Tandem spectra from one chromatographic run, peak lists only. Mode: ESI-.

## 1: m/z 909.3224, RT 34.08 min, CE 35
- 4–15 %: 485.1138 772.9235 833.1276 837.5128
- 15–50 %: 573.3605 609.4246 648.9241 657.3157 662.3774 757.2283 776.2044 777.3055 819.3498 879.2708 891.4764 894.2983
- > 50 %: 476.8607 484.4074

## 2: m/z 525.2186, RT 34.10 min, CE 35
- 4–15 %: 157.0521 275.0769 337.1548 349.2672 353.0996 445.4869 477.1166
- 15–50 %: 174.9295 465.4483 479.2097 489.2141
- > 50 %: 335.0656 507.2466

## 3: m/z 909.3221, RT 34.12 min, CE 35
- 4–15 %: 316.9799 485.3303 505.1153 555.3691 600.9212 608.1164 669.2233 818.9067 855.2151
- 15–50 %: 389.2578 401.0928 426.1640 441.1794 477.1297 570.1005 578.2343 609.4283 671.3704 681.1376 735.6047 747.0228 749.1860 763.4112 873.4932
- > 50 %: 777.1472 891.3304

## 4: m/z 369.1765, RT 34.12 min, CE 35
- 15–50 %: 128.8961 261.0059 306.9194 321.1510 322.8396 326.3478 341.1471
- > 50 %: 209.1809 281.2419 289.0969 324.9323 351.1811

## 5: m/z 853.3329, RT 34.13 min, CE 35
- 4–15 %: 335.2615 461.2723 503.3995 523.0577 733.3396
- 15–50 %: 337.0828 351.9036 355.2928 420.9112 484.9811 510.7832 517.2488 525.2787 542.8142 557.3635 588.5046 654.9897 676.0959 687.1273 763.4891 764.2999 765.1870 775.5502 822.9155
- > 50 %: 377.0536 431.1601 719.1846 809.4377 835.2013

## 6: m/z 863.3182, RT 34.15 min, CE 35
- 15–50 %: 372.7952 375.9064 424.4100 430.1918 432.2108 441.0704 540.1584 632.0610 733.3089 778.2368 804.2679 817.8411 819.8151 845.9643
- > 50 %: 484.3181 534.2251

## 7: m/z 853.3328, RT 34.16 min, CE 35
- 4–15 %: 338.9699 368.8870 427.4005 463.3282 493.1892 503.5255 553.2119 589.1523 673.3476 699.3090 743.0822 768.9606 817.2974
- 15–50 %: 551.3379 677.6014 691.1778 723.1671 775.3666 791.2578 821.2342 835.0212
- > 50 %: 377.1976 431.2863

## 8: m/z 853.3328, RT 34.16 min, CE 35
- 4–15 %: 531.6272 571.1129 594.5767 635.1154 665.6498 671.4965 679.3802 721.2068 724.3503 729.1882 739.5910 755.3494 769.3201 789.2147 795.0978 819.3959
- 15–50 %: 675.2925 777.2145 811.5234 837.3488
- > 50 %: 423.2311

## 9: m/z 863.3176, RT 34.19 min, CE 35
- 15–50 %: 310.1592 419.1842 521.1169 588.1947 602.3734 658.4541 698.3559 702.2972 729.5787 738.3406 742.4946 743.5661 775.9322 778.4631 816.2938 820.6813
- > 50 %: 375.0484 426.4220 431.0101 431.9897 846.5237

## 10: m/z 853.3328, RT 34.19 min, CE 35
- 4–15 %: 431.2078 648.7403 649.5516 692.6570 765.5027 819.3511 837.3060
- 15–50 %: 811.3561
- > 50 %: 423.2582

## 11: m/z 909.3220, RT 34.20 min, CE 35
- 4–15 %: 347.1483 602.1286 732.5037
- 15–50 %: 316.0932 448.4766 590.2201 646.1212 681.1802 733.5965 779.0163
- > 50 %: 477.1801 610.0290 631.8281 848.4439 892.3942

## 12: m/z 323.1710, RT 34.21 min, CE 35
- 4–15 %: 131.0085 142.9949 158.9715 179.0343
- 15–50 %: 100.9955 112.9059 118.9727
- > 50 %: 161.1099

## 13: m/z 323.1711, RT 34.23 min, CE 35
- 4–15 %: 125.0553 130.9706 159.0018 305.1572
- 15–50 %: 100.9516 112.9791 119.0547 143.0372 178.9107
- > 50 %: 161.0775

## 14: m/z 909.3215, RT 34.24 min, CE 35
- 15–50 %: 418.2869 479.3230 566.1348 736.1201 820.3329 821.2847 838.3567 849.9479 865.7662 866.4161 880.0422 892.5710
- > 50 %: 483.8031 748.1981

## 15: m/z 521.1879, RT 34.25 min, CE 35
- 4–15 %: 157.0710 190.9789 222.0568 235.0047 299.2112 309.2972 323.0495 339.2881 341.2414 353.3687 359.1602 373.2386 389.2082 411.2964 413.2472 429.2913 433.1805 434.8019 457.2627 459.2947 463.1172 474.5698 491.2376
- 15–50 %: 173.0373 175.0160 193.0629 337.0754 355.1129 403.1667 405.2581 475.3260 477.1596 485.2565
- > 50 %: 461.3740 503.1766

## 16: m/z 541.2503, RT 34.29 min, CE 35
- 4–15 %: 379.1691 479.2925 481.2791 489.0071 497.1146 523.2556
- > 50 %: 495.2830

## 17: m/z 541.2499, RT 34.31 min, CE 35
- 4–15 %: 365.1935 379.2100 479.2287 481.1928 489.0720 497.3535 505.1944 507.1166 523.1829
- > 50 %: 495.3212

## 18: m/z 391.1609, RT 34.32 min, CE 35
- 4–15 %: 119.1242 140.9563 184.9887 193.0603 196.9858 217.0651 255.1396 298.3615 301.9257 341.2428 343.2652 355.0749 361.2793 362.8995
- 15–50 %: 229.1656 331.2645 347.2312 373.2531
- > 50 %: 211.1154 303.1501 345.1548

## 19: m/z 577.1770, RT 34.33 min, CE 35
- 4–15 %: 269.0967 515.1712 533.2054 541.1904
- 15–50 %: 383.3013 401.1125 517.2282
- > 50 %: 559.1589

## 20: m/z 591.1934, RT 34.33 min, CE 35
- 4–15 %: 174.8811 315.2314 349.0785 367.4460 383.0652 409.3276 417.3109 429.1912 431.2607 447.1876 460.9896 475.1805 485.1716 503.0803 511.1756 543.0320 554.9804 559.1375
- 15–50 %: 531.1428
- > 50 %: 179.0473 411.2391 545.1877 547.2148 573.2328

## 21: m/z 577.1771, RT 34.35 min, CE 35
- 4–15 %: 269.2078 515.1725 533.2569 541.3160
- 15–50 %: 383.2275 401.2070 517.1448
- > 50 %: 559.1981

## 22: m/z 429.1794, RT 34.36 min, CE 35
- 4–15 %: 137.1151 189.1834 194.9614 211.0321 217.0020 225.2137 241.2905 245.0576 282.0956 294.8989 309.3236 329.2203 340.9462 349.3920 383.2296 399.1897
- 15–50 %: 223.0998 257.0609 355.2538 369.1214 385.0414
- > 50 %: 267.1430 411.2429

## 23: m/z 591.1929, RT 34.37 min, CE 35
- 4–15 %: 221.2547 231.0010 253.2838 314.2414 315.0724 349.1927 351.0291 360.9513 379.0309 395.1033 401.2516 414.8199 417.1339 427.2634 433.2377 446.9356 459.2297 461.5618 473.1929 487.1683 489.4485 501.1201 503.1287 511.3595 513.3954 529.3264
- 15–50 %: 337.1204 383.2726 429.1524 531.1412 555.2477
- > 50 %: 179.1004 411.2189 545.0705 547.1599 573.2809

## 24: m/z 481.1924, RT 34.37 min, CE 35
- 4–15 %: 286.0390 325.1671 363.1942 421.1150 435.3347 437.1992 462.4753
- 15–50 %: 349.2921
- > 50 %: 301.1010 319.1047 357.1489 463.2540

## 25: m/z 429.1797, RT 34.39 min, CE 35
- 4–15 %: 213.2453 223.9585 248.9690 253.1931 254.7957 259.2064 284.7112 297.0336 307.0690 339.1830 341.2490 385.0067 408.9740 410.1543
- 15–50 %: 369.1535 383.2044
- > 50 %: 267.1575 411.2557

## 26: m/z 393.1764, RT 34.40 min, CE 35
- 4–15 %: 169.0911 183.1609 215.2576 231.0514 305.2029 330.0673 333.0244 348.1390 349.4031
- 15–50 %: 249.2589 303.2337 363.2126
- > 50 %: 267.1258 347.3283 375.0973

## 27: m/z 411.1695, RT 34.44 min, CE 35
- 4–15 %: 171.0819 173.0449 182.9376 393.2353
- > 50 %: 395.2129

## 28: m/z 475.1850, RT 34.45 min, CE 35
- 4–15 %: 160.9622 173.0391 181.1038 209.2404 224.9821 260.9388 276.8568 295.0151 309.1462 314.9595 325.1273 331.1687 333.9344 369.4092 381.3507 387.3922 399.0732 403.2917 413.0551 431.2598 447.3028 452.9035
- 15–50 %: 157.0824 191.0056 256.9969 301.0354 312.7560 345.2822 359.1191 415.1931 433.0732 442.7097 455.2978
- > 50 %: 313.3596 343.1488 457.1612

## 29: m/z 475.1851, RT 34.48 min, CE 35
- 4–15 %: 173.2014 174.9829 179.1322 217.1218 233.1954 255.2036 257.2577 265.1844 299.2011 301.1270 309.2347 311.1545 329.0594 359.6541 365.1679 369.1537 397.4492 413.3727 429.2195 439.2452 446.4505
- 15–50 %: 148.8326 157.0224 181.2264 290.9681 293.1956 313.1147 354.9220 387.3056 431.2683 433.0063 455.3067
- > 50 %: 343.1923 415.2907 456.7337 457.3854

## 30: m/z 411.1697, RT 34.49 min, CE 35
- 4–15 %: 143.0578 144.9670 155.0252 159.0688 173.0067 183.0072 201.0944 219.0707
- 15–50 %: 171.0196 393.1668
- > 50 %: 395.2344

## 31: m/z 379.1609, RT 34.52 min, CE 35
- 4–15 %: 217.1753 233.0807 361.2881
- 15–50 %: 160.9903
- > 50 %: 247.0360

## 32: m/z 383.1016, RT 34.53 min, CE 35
- 4–15 %: 161.0512 179.0133 203.1417 267.1535 279.0985 283.2310 309.2634 311.1366 315.1689 323.1779 337.1457 339.2833 341.1419 364.4144 365.3910
- 15–50 %: 221.0981
- > 50 %: 120.9710

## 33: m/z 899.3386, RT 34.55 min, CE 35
- 4–15 %: 839.2651 854.8089 867.3834
- 15–50 %: 345.0907 448.8550
- > 50 %: 405.1292

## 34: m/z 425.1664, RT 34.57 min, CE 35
- 4–15 %: 207.1458 241.2654 244.1507 289.1411 305.2264 307.3175 331.2477 345.0569 355.0851 362.2271 363.0993 379.0449 380.8246 389.1364 393.1997 406.7238
- 15–50 %: 161.0449 245.1138 262.1180 263.1221 337.0907 397.1232 407.3401
- > 50 %: 293.2182

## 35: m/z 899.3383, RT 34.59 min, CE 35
- 4–15 %: 345.2249 363.0294
- 15–50 %: 448.9583
- > 50 %: 405.1844

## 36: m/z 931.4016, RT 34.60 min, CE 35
- > 50 %: 600.0549 605.4191 753.4561

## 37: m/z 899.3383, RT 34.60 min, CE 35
- 4–15 %: 268.0454 346.3872 363.2655 373.2914 452.2177 518.0728 520.2103 708.0803 770.3901 776.4473 838.6000 882.3073
- 15–50 %: 450.1207 856.1487
- > 50 %: 405.3029 406.1479 448.9912

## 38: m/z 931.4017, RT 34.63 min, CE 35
- 15–50 %: 299.2129 548.5097 894.9183
- > 50 %: 755.1655 912.1415

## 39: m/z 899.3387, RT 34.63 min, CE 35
- 4–15 %: 345.2094 346.2799 544.2554 591.0780 738.4203 776.8682 804.8572
- 15–50 %: 448.8802 449.9815
- > 50 %: 405.0934 406.2239

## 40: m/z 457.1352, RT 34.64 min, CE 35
- 4–15 %: 204.9974 325.1115 439.1375
- > 50 %: 163.0070

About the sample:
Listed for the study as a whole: Petroselinum crispum, blank sample
Mass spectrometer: LTQ-FT (Thermo Fisher Scientific)
Sample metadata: cultivar: Paramount; tissue: shoot; treatment: greenhouse grown, 15N labeled; organism: Petroselinum crispum
Study: LC-MS analysis of parsley
Accession: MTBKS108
